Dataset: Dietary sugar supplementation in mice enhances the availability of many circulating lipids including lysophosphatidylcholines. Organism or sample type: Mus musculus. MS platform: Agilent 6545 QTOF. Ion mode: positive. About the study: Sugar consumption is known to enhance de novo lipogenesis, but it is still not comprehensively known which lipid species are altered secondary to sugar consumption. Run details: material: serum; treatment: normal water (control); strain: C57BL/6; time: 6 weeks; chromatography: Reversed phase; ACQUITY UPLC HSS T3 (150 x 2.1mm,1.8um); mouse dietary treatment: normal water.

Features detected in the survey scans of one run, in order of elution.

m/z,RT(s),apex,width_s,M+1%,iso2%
704.5,918,3.2e2,4,-,-
224.9,918,2.8e2,2,-,-
734.6,919,5.5e2,5,-,-
332.3,920,1.0e3,7,-,-
565.4,920,8.0e2,2,-,-
585.4,921,1.0e3,6,35,-
660.5,921,3.6e2,3,-,-
634.5,922,1.3e3,5,44,-
648.5,922,4.9e2,5,-,-
547.4,923,3.0e2,5,-,-
484.4,923,3.3e2,5,-,-
288.9,923,2.8e2,4,-,-
848.5,925,5.1e2,43,-,-
716.4,926,2.9e2,9,-,-
484.4,927,3.7e2,7,-,-
422.4,927,6.3e2,6,-,-
513.3,927,3.9e2,5,-,-
892.5,927,3.3e2,6,-,-
890.6,928,3.0e2,2,-,-
704.5,928,3.2e2,6,-,-
895.5,928,3.0e2,3,-,-
804.6,929,8.8e2,8,48,-
543.4,929,4.2e2,7,-,-
227.0,930,3.4e2,7,-,-
284.3,931,3.4e2,10,-,-
542.4,931,1.0e3,6,-,-
502.4,932,1.2e3,6,43,-
286.9,932,4.5e2,24,-,-
551.5,933,7.7e2,4,-,-
486.4,933,6.1e2,4,-,-
464.4,933,5.5e2,4,-,-
224.9,935,3.3e2,21,-,-
892.5,936,3.6e2,5,-,-
804.5,938,5.1e2,206,-,-
227.0,938,3.4e2,4,-,-
744.5,941,6.3e2,4,-,-
778.5,941,4.5e2,8,-,-
284.3,941,3.1e2,11,-,-
748.5,941,2.9e2,2,-,-
430.4,943,4.5e2,9,-,-
484.4,943,3.2e2,3,-,-
780.6,943,2.8e2,3,-,-
637.5,944,3.2e2,5,-,-
581.4,945,3.4e2,3,-,-
445.4,946,7.0e2,11,-,-
744.6,946,6.4e2,5,50,-
928.6,946,5.3e2,3,77,-
936.6,946,3.5e2,19,-,-
929.5,947,3.1e2,7,-,-
766.5,947,3.1e2,10,-,-
933.5,947,6.5e2,5,-,-
865.6,947,6.1e2,5,-,-
651.5,947,5.8e2,5,-,-
939.0,947,5.5e2,8,-,-
1005.5,948,1.2e3,10,-,-
928.6,948,5.4e2,4,74,-
893.5,948,3.2e2,6,-,-
886.5,949,1.6e3,10,47,-
888.5,949,6.7e2,9,-,-
1634.6,949,5.3e2,4,69,-
1232.3,949,1.4e3,5,-,-
1231.3,949,9.9e2,5,-,-
864.6,949,9.9e2,5,-,-
818.1,949,7.7e2,5,-,-
890.5,949,4.0e2,4,-,-
1612.1,950,1.8e3,5,111,-
1634.1,950,1.8e3,5,109,-
1231.8,950,1.4e3,5,46,-
817.6,950,7.4e2,6,58,-
928.0,950,5.7e2,7,-,-
184.1,950,4.3e2,4,-,-
1006.5,950,4.0e2,9,-,-
1330.8,950,3.2e2,3,-,-
949.5,950,3.0e2,3,-,-
1026.5,950,1.5e3,10,55,-
831.6,950,1.4e3,8,26,-
864.6,950,9.3e2,2,62,-
1048.5,950,8.2e2,12,63,-
318.3,950,6.7e2,5,-,-
927.5,950,5.5e2,9,-,-
938.5,950,5.5e2,7,85,-
965.5,950,3.5e2,10,-,-
440.4,950,3.5e2,10,-,-
704.5,950,2.9e2,15,-,-
850.6,951,5.8e2,8,62,-
804.6,951,3.4e2,13,69,-
981.5,951,4.2e2,5,-,-
964.5,952,6.6e2,11,-,-
1028.5,952,3.0e2,7,-,-
487.4,953,8.2e2,6,-,-
792.6,953,3.2e2,6,-,-
566.5,953,6.1e2,6,-,-
465.4,954,8.2e2,6,-,-
552.5,954,1.6e3,5,35,-
764.6,955,2.9e2,3,-,-
264.9,956,6.3e2,10,-,-
852.7,956,3.8e2,9,-,-
738.6,957,1.2e3,7,48,-
716.6,957,4.3e2,5,-,-
851.3,957,4.0e2,5,-,-
